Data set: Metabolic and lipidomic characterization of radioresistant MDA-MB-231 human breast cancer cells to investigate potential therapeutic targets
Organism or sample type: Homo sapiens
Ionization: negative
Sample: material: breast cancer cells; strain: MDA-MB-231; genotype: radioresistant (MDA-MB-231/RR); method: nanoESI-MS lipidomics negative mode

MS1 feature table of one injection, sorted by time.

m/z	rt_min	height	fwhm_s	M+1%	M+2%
552.2	0.75	4.6e3	7	-	-
567.3	0.75	4.0e3	1	-	-
838.5	0.75	2.9e3	3	-	-
1061.2	0.75	2.9e3	3	-	-
774.3	0.75	2.7e3	1	-	-
582.4	0.75	5.7e3	6	-	-
595.9	0.75	5.5e3	2	-	-
534.3	0.75	4.1e3	6	-	-
776.6	0.75	3.7e3	7	-	-
595.6	0.75	3.2e3	1	-	-
590.2	0.76	5.1e3	6	-	-
634.8	0.76	3.5e3	2	-	-
508.7	0.76	3.5e3	2	-	-
746.5	0.76	2.9e3	9	-	-
611.2	0.76	5.8e3	3	-	-
606.2	0.76	4.6e3	7	-	-
806.7	0.76	4.2e3	7	-	-
557.9	0.76	3.9e3	9	-	-
1032.7	0.76	3.1e3	2	-	-
766.8	0.76	2.9e3	2	-	-
569.2	0.76	3.6e3	9	-	-
749.6	0.76	3.2e3	8	-	-
832.5	0.76	3.1e3	9	-	-
628.2	0.76	2.7e3	5	-	-
616.3	0.76	6.3e3	3	-	-
568.2	0.76	5.4e3	2	-	-
567.1	0.76	5.1e3	10	-	-
750.5	0.76	4.9e3	5	48	-
591.1	0.76	4.2e3	7	-	-
766.5	0.76	4.2e3	4	73	-
792.6	0.76	3.6e3	2	-	-
593.2	0.76	3.4e3	2	-	-
549.1	0.76	3.1e3	11	-	-
805.1	0.76	3.0e3	5	-	-
634.0	0.76	3.0e3	14	-	-
883.5	0.76	2.8e3	5	-	-
863.6	0.76	4.9e3	5	68	-
598.1	0.76	3.9e3	11	-	-
597.8	0.76	3.7e3	6	-	-
820.5	0.76	3.7e3	8	-	-
1012.5	0.76	2.9e3	11	-	-
804.1	0.76	2.8e3	2	-	-
484.2	0.76	2.8e3	2	-	-
1078.6	0.76	2.7e3	2	-	-
614.1	0.77	5.2e3	6	-	-
511.1	0.77	4.8e3	10	-	-
613.5	0.77	3.3e3	6	-	-
722.5	0.77	4.9e3	3	45	-
538.5	0.77	4.2e3	1	-	-
1040.5	0.77	4.1e3	10	-	-
833.7	0.77	3.5e3	9	-	-
548.3	0.77	3.3e3	2	-	-
569.2	0.77	3.3e3	7	-	-
720.6	0.77	3.0e3	4	-	-
532.8	0.77	2.9e3	1	-	-
889.5	0.77	2.9e3	9	-	-
1038.4	0.77	2.8e3	17	-	-
600.2	0.77	4.6e3	14	54	-
759.2	0.77	4.5e3	7	-	-
774.5	0.77	4.1e3	8	-	-
836.5	0.77	4.0e3	4	66	-
744.6	0.77	3.4e3	2	-	-
776.5	0.77	3.4e3	6	-	-
773.7	0.77	3.2e3	6	-	-
1068.8	0.77	3.5e3	8	-	-
764.6	0.77	3.2e3	8	-	-
1063.7	0.77	2.9e3	3	-	-
611.1	0.78	6.7e3	12	-	-
595.3	0.78	5.6e3	7	-	-
642.1	0.78	4.6e3	9	-	-
1013.4	0.78	2.9e3	9	87	-
512.1	0.78	2.8e3	12	-	-
587.9	0.78	5.4e3	13	-	-
819.4	0.78	5.2e3	6	-	-
579.3	0.78	3.9e3	6	-	-
791.4	0.78	3.7e3	7	-	-
631.1	0.78	3.2e3	5	-	-
837.6	0.78	2.7e3	5	-	-
606.7	0.78	6.2e3	7	-	-
748.6	0.78	5.9e3	6	-	-
810.5	0.78	4.6e3	5	-	-
556.7	0.78	3.9e3	9	-	-
831.5	0.78	3.8e3	3	-	-
746.6	0.78	3.4e3	8	-	-
1062.6	0.78	3.2e3	5	-	-
1037.8	0.78	2.8e3	7	-	-
579.8	0.78	2.8e3	1	-	-
1086.3	0.78	2.8e3	4	-	-
887.7	0.78	5.5e3	4	-	-
819.4	0.78	4.6e3	8	-	-
748.3	0.78	4.5e3	1	-	-
805.3	0.78	3.9e3	1	-	-
767.5	0.78	3.4e3	7	-	-
832.9	0.78	3.0e3	7	-	-
716.6	0.78	2.8e3	4	67	-
1057.7	0.78	2.8e3	6	84	-
557.0	0.78	4.9e3	14	-	-
834.5	0.78	4.2e3	8	-	-
626.2	0.78	3.4e3	9	-	-
1090.6	0.78	3.2e3	9	-	-
884.6	0.78	3.2e3	6	-	-
834.5	0.79	3.5e3	6	-	-
640.0	0.79	3.3e3	14	-	-
510.1	0.79	3.0e3	11	-	-
535.9	0.79	6.7e3	13	-	-
576.1	0.79	6.1e3	9	-	-
538.7	0.79	4.6e3	4	-	-
805.5	0.79	4.4e3	6	-	-
633.1	0.79	4.2e3	9	-	-
783.9	0.79	4.0e3	10	-	-
1067.3	0.79	4.0e3	5	-	-
561.1	0.79	6.8e3	8	-	-
718.6	0.79	6.2e3	1	-	-
693.5	0.79	3.1e3	4	-	-
630.0	0.79	2.9e3	5	-	-
784.2	0.79	4.5e3	11	-	-
613.4	0.79	4.5e3	7	-	-
722.6	0.79	4.0e3	2	-	-
1041.8	0.79	3.2e3	2	-	-
816.5	0.79	3.1e3	5	-	-
764.4	0.79	3.1e3	2	-	-
551.1	0.79	5.7e3	7	-	-
550.1	0.79	4.6e3	7	-	-
836.5	0.79	4.1e3	4	-	-
628.1	0.79	2.8e3	11	-	-
761.3	0.80	6.1e3	12	-	-
511.1	0.80	4.3e3	4	-	-
567.6	0.80	3.7e3	2	-	-
1069.2	0.80	3.2e3	6	-	-
745.6	0.80	2.8e3	4	-	-
818.1	0.80	4.4e3	1	-	-
749.6	0.80	4.0e3	8	-	-
615.1	0.80	3.9e3	8	-	-
632.1	0.80	3.6e3	7	-	-
721.6	0.80	3.4e3	4	-	-
1088.6	0.80	3.1e3	10	79	-
608.0	0.80	5.9e3	3	-	-
582.3	0.80	5.7e3	12	-	-
1065.9	0.80	3.7e3	6	-	-
611.6	0.80	3.7e3	1	-	-
816.3	0.80	3.4e3	11	-	-
579.6	0.80	3.1e3	5	-	-
556.5	0.80	3.7e3	6	-	-
886.3	0.80	3.5e3	2	-	-
1064.6	0.80	3.2e3	8	-	-
589.3	0.80	3.0e3	5	-	-
1060.3	0.80	2.8e3	3	-	-
718.6	0.81	6.2e3	3	69	-
593.2	0.81	4.3e3	9	-	-
750.6	0.81	3.8e3	3	-	-
1012.8	0.81	2.8e3	7	-	-
605.0	0.81	2.8e3	5	-	-
595.6	0.81	4.1e3	5	-	-
593.1	0.81	3.7e3	6	-	-
844.5	0.81	3.5e3	5	-	-
1041.1	0.81	3.0e3	3	-	-
818.4	0.81	6.5e3	8	-	-
762.7	0.81	3.4e3	1	78	-
804.5	0.81	3.4e3	9	-	-
865.5	0.81	3.3e3	2	-	-
630.9	0.81	4.1e3	7	-	-
589.6	0.81	3.2e3	1	-	-
861.6	0.81	3.1e3	6	77	-
817.9	0.81	3.0e3	2	-	-
864.1	0.81	2.8e3	1	-	-
510.1	0.81	2.8e3	8	-	-
596.0	0.81	6.5e3	3	-	-
568.2	0.81	5.8e3	6	-	-
617.0	0.81	4.2e3	7	-	-
790.8	0.81	3.8e3	3	48	-
766.6	0.81	3.8e3	3	-	-
1065.6	0.81	3.6e3	10	-	-
888.6	0.81	3.2e3	9	-	-
820.5	0.81	3.2e3	6	-	-
578.3	0.82	6.8e3	2	-	-
748.6	0.82	6.3e3	4	-	-
590.2	0.82	5.8e3	3	-	-
577.8	0.82	5.0e3	2	-	-
540.2	0.82	4.2e3	8	-	-
831.6	0.82	3.5e3	6	-	-
759.6	0.82	6.3e3	6	-	-
556.9	0.82	5.0e3	8	-	-
834.4	0.82	4.3e3	6	-	-
597.0	0.82	4.2e3	5	-	-
1060.6	0.82	3.6e3	4	81	-
1068.4	0.82	3.2e3	6	-	-
773.6	0.82	3.2e3	2	-	-
551.4	0.82	3.0e3	2	-	-
551.8	0.82	3.0e3	4	-	-
566.6	0.82	6.0e3	4	-	-
762.4	0.82	3.8e3	10	-	-
589.9	0.82	3.7e3	1	-	-
810.9	0.82	3.5e3	3	-	-
632.9	0.82	4.8e3	13	-	-
1039.4	0.82	3.6e3	4	-	-
583.9	0.82	5.5e3	1	-	-
863.6	0.82	4.7e3	7	-	-
509.1	0.82	4.4e3	9	-	-
745.6	0.82	3.4e3	8	-	-
1030.9	0.82	3.3e3	4	-	-
575.4	0.82	2.8e3	5	-	-
1089.4	0.83	3.9e3	4	-	-
758.6	0.83	3.7e3	3	-	-
592.6	0.83	3.0e3	3	-	-
539.1	0.83	6.1e3	9	-	-
758.2	0.83	5.7e3	14	-	-
534.3	0.83	4.6e3	4	-	-
600.0	0.83	4.5e3	10	-	-
581.1	0.83	3.7e3	6	-	-
508.2	0.83	3.1e3	10	-	-
833.9	0.83	3.0e3	4	-	-
790.4	0.83	4.9e3	2	59	-
551.1	0.83	4.5e3	5	-	-
774.5	0.83	3.8e3	6	-	-
1064.6	0.83	3.6e3	10	-	-
863.8	0.83	4.3e3	1	-	-
615.2	0.83	4.3e3	10	-	-
721.6	0.83	4.0e3	2	-	-
883.6	0.83	3.5e3	7	-	-
789.7	0.84	5.4e3	3	-	-
593.6	0.84	4.9e3	2	-	-
861.5	0.84	3.8e3	2	46	-
792.5	0.84	3.5e3	10	-	-
832.9	0.84	3.4e3	15	-	-
1069.9	0.84	2.9e3	8	-	-
607.0	0.84	5.2e3	3	-	-
600.0	0.84	3.8e3	3	-	-
844.4	0.84	3.5e3	15	83	-
624.2	0.84	3.0e3	9	-	-
836.7	0.84	2.9e3	1	-	-
744.5	0.84	2.8e3	6	-	-
577.4	0.84	3.9e3	2	-	-
888.6	0.84	3.8e3	6	-	-
775.6	0.84	3.6e3	8	-	-
720.5	0.84	3.0e3	2	-	-
811.6	0.84	2.9e3	2	-	-
773.6	0.84	2.9e3	4	-	-
766.7	0.84	3.7e3	3	-	-
633.5	0.84	2.8e3	2	-	-
835.6	0.85	4.8e3	9	-	-
597.6	0.85	3.7e3	3	-	-
551.5	0.85	3.3e3	2	-	-
744.7	0.85	3.0e3	3	-	-
1069.1	0.85	2.9e3	5	-	-
641.1	0.85	2.8e3	4	-	-
583.3	0.85	6.6e3	6	-	-
536.3	0.85	6.5e3	3	-	-
808.9	0.85	6.2e3	4	-	-
610.7	0.85	5.4e3	2	-	-
581.3	0.85	3.8e3	3	-	-
540.1	0.85	3.6e3	6	-	-
1067.0	0.85	3.5e3	1	-	-
633.9	0.85	3.2e3	12	-	-
751.7	0.85	3.1e3	1	-	-
654.5	0.85	2.9e3	2	-	-
536.1	0.85	6.6e3	7	-	-
538.7	0.85	4.0e3	1	-	-
1066.8	0.85	3.6e3	6	-	-
805.9	0.85	3.0e3	1	-	-
634.9	0.85	2.8e3	8	-	-
561.3	0.85	6.7e3	13	-	-
595.2	0.85	6.2e3	7	-	-
1067.1	0.85	3.8e3	13	-	-
636.0	0.85	3.6e3	4	-	-
606.2	0.85	3.4e3	4	-	-
1041.8	0.85	3.2e3	2	-	-
883.7	0.85	2.9e3	2	-	-
1013.7	0.85	2.7e3	6	-	-
580.2	0.85	5.9e3	5	-	-
552.2	0.85	4.3e3	7	-	-
719.6	0.85	3.9e3	4	-	-
626.1	0.85	3.4e3	4	-	-
627.2	0.85	2.8e3	7	-	-
559.0	0.86	6.3e3	9	-	-
606.9	0.86	6.3e3	5	-	-
589.8	0.86	4.9e3	4	-	-
596.7	0.86	4.6e3	2	-	-
819.5	0.86	4.4e3	8	-	-
597.2	0.86	4.2e3	2	-	-
1040.4	0.86	3.3e3	17	103	-
583.4	0.86	6.1e3	8	-	-
591.1	0.86	4.4e3	3	-	-
582.0	0.86	4.1e3	3	-	-
750.6	0.86	4.0e3	7	50	-
615.1	0.86	3.6e3	14	-	-
810.1	0.86	3.1e3	4	-	-
818.8	0.86	2.9e3	1	-	-
761.6	0.86	6.1e3	6	-	-
630.9	0.86	4.1e3	8	-	-
626.2	0.86	3.8e3	12	-	-
791.7	0.86	3.1e3	2	-	-
569.2	0.86	3.0e3	8	-	-
1042.7	0.86	2.9e3	6	-	-
718.6	0.86	5.9e3	4	-	-
617.9	0.86	4.2e3	3	-	-
805.6	0.86	3.8e3	15	-	-
551.3	0.86	3.5e3	1	-	-
790.3	0.87	5.3e3	4	-	-
580.2	0.87	5.1e3	5	-	-
590.3	0.87	4.7e3	2	-	-
832.4	0.87	3.5e3	27	-	-
538.5	0.87	3.4e3	3	-	-
693.5	0.87	2.9e3	5	-	-
820.4	0.87	2.8e3	6	-	-
634.8	0.87	2.7e3	4	-	-
558.7	0.87	5.9e3	5	-	-
810.5	0.87	4.2e3	6	-	-
1062.5	0.87	3.1e3	8	93	-
590.6	0.87	3.1e3	1	-	-
560.1	0.87	6.2e3	5	-	-
1066.6	0.87	4.4e3	2	-	-
550.0	0.87	4.2e3	8	-	-
598.0	0.87	4.1e3	12	-	-
588.8	0.87	4.0e3	4	-	-
511.1	0.87	4.0e3	6	-	-
589.1	0.87	3.6e3	10	-	-
819.7	0.87	3.4e3	1	-	-
540.0	0.87	3.3e3	5	48	-
540.4	0.87	3.0e3	3	52	-
606.6	0.87	4.6e3	1	-	-
558.0	0.87	4.2e3	3	-	-
774.5	0.87	4.0e3	7	-	-
757.7	0.87	3.7e3	3	-	-
1012.6	0.87	2.9e3	4	-	-
592.1	0.88	6.6e3	14	-	-
611.2	0.88	6.5e3	8	-	-
886.6	0.88	6.2e3	5	-	-
784.5	0.88	4.2e3	7	-	-
1086.4	0.88	3.0e3	10	-	-
589.3	0.88	2.9e3	2	-	-
484.2	0.88	2.8e3	2	-	-
552.1	0.88	4.1e3	6	-	-
630.2	0.88	3.9e3	12	-	-
1070.7	0.88	2.8e3	2	-	-
608.1	0.88	6.2e3	6	-	-
607.6	0.88	3.9e3	6	-	-
557.7	0.88	3.4e3	4	-	-
1030.6	0.88	3.0e3	12	-	-
791.3	0.88	2.8e3	3	-	-
613.2	0.88	4.5e3	5	-	-
804.5	0.88	2.8e3	7	-	-
597.1	0.88	4.5e3	5	-	-
749.6	0.88	4.1e3	7	68	-
783.7	0.88	3.8e3	9	-	-
633.0	0.88	3.8e3	22	-	-
1042.8	0.88	3.4e3	3	-	-
612.2	0.89	6.0e3	3	-	-
567.1	0.89	5.6e3	10	-	-
766.5	0.89	4.1e3	7	-	-
835.8	0.89	4.0e3	1	-	-
774.4	0.89	3.6e3	6	-	-
722.7	0.89	3.3e3	1	-	-
613.8	0.89	3.7e3	4	-	-
845.4	0.89	2.8e3	6	-	-
887.7	0.89	6.2e3	4	-	-
588.0	0.89	5.1e3	8	-	-
1065.4	0.89	4.1e3	2	-	-
1066.9	0.89	3.9e3	2	-	-
1041.4	0.89	3.7e3	4	-	-
745.5	0.89	3.2e3	6	-	-
552.4	0.89	3.1e3	2	-	-
614.6	0.89	3.0e3	2	-	-
721.6	0.89	4.6e3	6	-	-
836.5	0.89	4.5e3	6	-	-
618.0	0.89	3.8e3	3	60	-
617.3	0.89	3.5e3	2	-	-
864.7	0.89	3.2e3	5	-	-
844.5	0.89	3.2e3	6	-	-
764.5	0.89	3.2e3	5	72	-
605.3	0.89	2.8e3	18	-	-
790.4	0.90	5.8e3	5	-	-
861.6	0.90	4.5e3	6	49	-
598.7	0.90	3.1e3	6	-	-
588.3	0.90	3.0e3	2	-	-
820.4	0.90	2.8e3	11	-	-
508.5	0.90	2.8e3	5	-	-
718.6	0.90	6.3e3	4	59	-
616.4	0.90	5.2e3	1	-	-
759.0	0.90	4.4e3	3	-	-
758.2	0.90	4.3e3	14	-	-
883.5	0.90	4.0e3	2	55	-
1066.3	0.90	3.5e3	6	-	-
626.3	0.90	3.3e3	8	-	-
1039.5	0.90	3.1e3	11	-	-
716.6	0.90	2.9e3	7	-	-
790.5	0.90	5.9e3	4	-	-
863.6	0.90	5.1e3	7	-	-
750.6	0.90	4.7e3	6	-	-
722.5	0.90	3.9e3	6	-	-
593.3	0.90	3.4e3	4	-	-
568.2	0.90	6.7e3	6	-	-
776.5	0.90	3.8e3	8	-	-
1063.7	0.90	3.1e3	5	-	-
816.4	0.90	3.1e3	9	-	-
578.1	0.90	6.9e3	5	54	-
582.1	0.90	5.8e3	8	-	-
719.6	0.90	4.7e3	4	73	-
534.2	0.90	4.1e3	6	-	-
1040.5	0.90	4.0e3	9	-	-
634.1	0.90	3.1e3	11	-	-
